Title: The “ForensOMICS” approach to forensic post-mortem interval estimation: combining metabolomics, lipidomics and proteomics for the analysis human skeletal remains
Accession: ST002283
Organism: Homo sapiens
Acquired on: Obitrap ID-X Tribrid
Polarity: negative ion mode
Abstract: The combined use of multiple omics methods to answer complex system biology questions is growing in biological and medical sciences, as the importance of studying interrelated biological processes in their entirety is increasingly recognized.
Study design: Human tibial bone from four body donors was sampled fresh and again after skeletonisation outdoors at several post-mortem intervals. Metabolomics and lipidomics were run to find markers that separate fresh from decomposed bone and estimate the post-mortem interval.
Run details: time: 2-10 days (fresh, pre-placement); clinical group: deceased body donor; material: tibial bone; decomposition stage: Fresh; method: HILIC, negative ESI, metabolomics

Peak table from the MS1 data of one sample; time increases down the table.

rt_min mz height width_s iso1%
8.45 889.552 7.2e4 5 -
8.45 921.587 6.2e4 6 -
8.45 1003.778 5.8e4 9 -
8.45 1050.753 5.8e4 5 -
8.45 895.644 5.5e4 7 -
8.45 976.677 5.3e4 6 -
8.45 520.392 4.9e4 14 -
8.46 907.721 1.9e5 19 68
8.46 681.509 1.8e5 11 43
8.46 759.576 1.6e5 9 -
8.46 568.529 1.5e5 4 44
8.46 847.579 1.3e5 6 79
8.46 1023.730 1.3e5 28 65
8.46 927.673 5.9e4 5 -
8.46 888.597 5.4e4 11 -
8.46 903.606 5.3e4 12 -
8.46 1028.712 4.6e4 3 -
8.47 795.933 1.2e5 4 -
8.47 783.387 1.1e5 4 -
8.47 1089.760 7.5e4 5 -
8.47 784.380 6.2e4 3 -
8.47 1037.695 5.0e4 14 -
8.47 755.544 4.8e4 5 -
8.47 889.678 4.7e4 3 -
8.48 519.389 7.1e4 48 -
8.48 874.603 6.5e4 5 -
8.48 754.549 5.8e4 20 -
8.48 1055.555 5.3e4 5 58
8.48 687.430 4.4e4 20 -
8.49 987.566 1.6e5 5 45
8.49 847.664 1.4e5 6 56
8.49 757.560 1.2e5 8 64
8.49 887.594 9.4e4 6 -
8.49 974.674 8.4e4 6 -
8.49 993.584 8.3e4 6 -
8.49 723.577 5.8e4 7 -
8.49 906.668 4.8e4 18 -
8.49 1039.730 4.6e4 4 -
8.50 841.651 1.4e5 5 74
8.50 813.607 1.3e5 6 49
